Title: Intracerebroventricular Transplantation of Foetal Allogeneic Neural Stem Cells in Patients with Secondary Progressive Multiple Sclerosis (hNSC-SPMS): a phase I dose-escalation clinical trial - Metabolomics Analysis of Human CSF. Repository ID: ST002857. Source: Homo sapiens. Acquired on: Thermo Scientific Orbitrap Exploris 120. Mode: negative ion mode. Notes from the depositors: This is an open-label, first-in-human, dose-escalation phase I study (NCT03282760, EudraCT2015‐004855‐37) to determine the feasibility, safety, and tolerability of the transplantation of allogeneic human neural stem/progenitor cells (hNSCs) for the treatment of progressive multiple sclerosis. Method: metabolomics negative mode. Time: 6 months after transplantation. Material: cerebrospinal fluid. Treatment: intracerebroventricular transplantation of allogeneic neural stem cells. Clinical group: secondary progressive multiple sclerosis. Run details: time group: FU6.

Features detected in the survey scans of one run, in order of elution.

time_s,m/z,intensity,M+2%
180,214.8593,7.4e4,-
180,201.9061,7.2e4,-
180,281.2487,6.6e4,-
180,367.2617,9.5e5,-
180,248.0800,3.7e5,-
180,341.1740,1.6e5,-
180,431.0325,1.6e5,-
180,727.1790,1.6e5,-
180,160.9374,1.4e5,-
180,773.2042,1.3e5,-
180,645.1300,1.2e5,-
180,277.0514,1.2e5,-
180,418.3439,1.1e5,-
180,357.0139,9.7e4,-
180,168.9894,9.1e4,-
180,671.1183,8.9e4,-
180,351.2029,8.7e4,-
180,201.9575,8.3e4,-
180,393.2959,8.3e4,-
180,871.1436,8.2e4,-
180,163.0401,7.9e4,-
180,875.1442,7.6e4,-
180,127.8973,7.5e4,-
180,113.9890,7.4e4,-
180,377.2984,7.3e4,-
180,597.0989,7.1e4,-
180,425.1853,6.9e4,-
180,311.9814,6.2e4,-
181,135.0425,7.5e4,-
181,796.1480,7.5e4,-
181,870.1644,7.2e4,-
181,881.0831,7.0e4,-
181,751.1650,7.0e4,-
181,919.0586,6.8e4,-
181,143.9914,6.4e4,-
181,379.2622,2.7e5,-
181,132.9002,9.7e4,-
181,118.9183,9.0e4,-
181,118.9695,6.3e4,-
181,403.3064,6.9e5,-
181,857.0930,5.1e5,77
181,136.8632,3.4e5,-
181,745.1179,1.5e5,-
181,709.0732,6.9e4,-
182,126.9647,6.7e5,-
182,732.1346,1.2e5,-
182,147.0186,7.3e4,-
182,671.1541,7.4e5,26
182,539.0934,5.3e5,33
182,599.0602,2.6e5,-
182,579.0416,1.7e5,-
182,248.5817,1.5e5,-
182,696.1492,1.2e5,-
182,749.1334,1.0e5,-
182,713.1102,7.3e4,-
183,509.0644,1.2e6,-
183,789.1446,1.2e6,48
183,567.0881,6.3e5,19
183,304.9643,4.3e5,-
183,603.0859,4.3e5,22
183,750.1266,3.0e5,-
183,727.0745,2.8e5,-
183,701.1644,2.4e5,-
183,725.1260,2.1e5,-
183,809.1332,2.1e5,-
183,453.0372,2.1e5,-
183,700.1445,1.5e5,-
183,884.1123,1.5e5,-
183,747.1157,1.4e5,-
183,93.0207,1.2e5,-
183,886.1111,1.2e5,-
183,564.0894,1.1e5,-
183,807.0656,6.3e4,-
183,655.0681,2.1e5,-
183,279.1638,9.4e4,-
183,786.1451,9.2e4,-
183,733.1356,8.6e4,-
183,241.0720,9.1e4,-
184,80.9169,4.1e5,-
184,132.8679,1.2e6,-
184,806.1346,7.0e5,49
184,707.0767,3.6e5,74
184,821.1167,3.6e5,70
184,838.1608,2.6e5,49
184,881.0828,2.1e5,64
184,661.1254,2.0e5,45
184,759.1705,1.3e5,-
184,341.2697,1.2e5,-
184,775.1650,7.6e4,-
184,811.1423,8.5e5,92
184,522.1372,3.6e5,-
184,795.1472,3.4e5,82
184,917.0595,1.5e5,90
184,799.1439,1.2e5,-
184,734.0954,9.8e4,58
184,653.0885,8.7e4,-
184,823.1667,8.1e4,-
184,126.9359,7.7e4,-
184,810.1319,7.6e4,-
184,582.0493,7.0e4,-
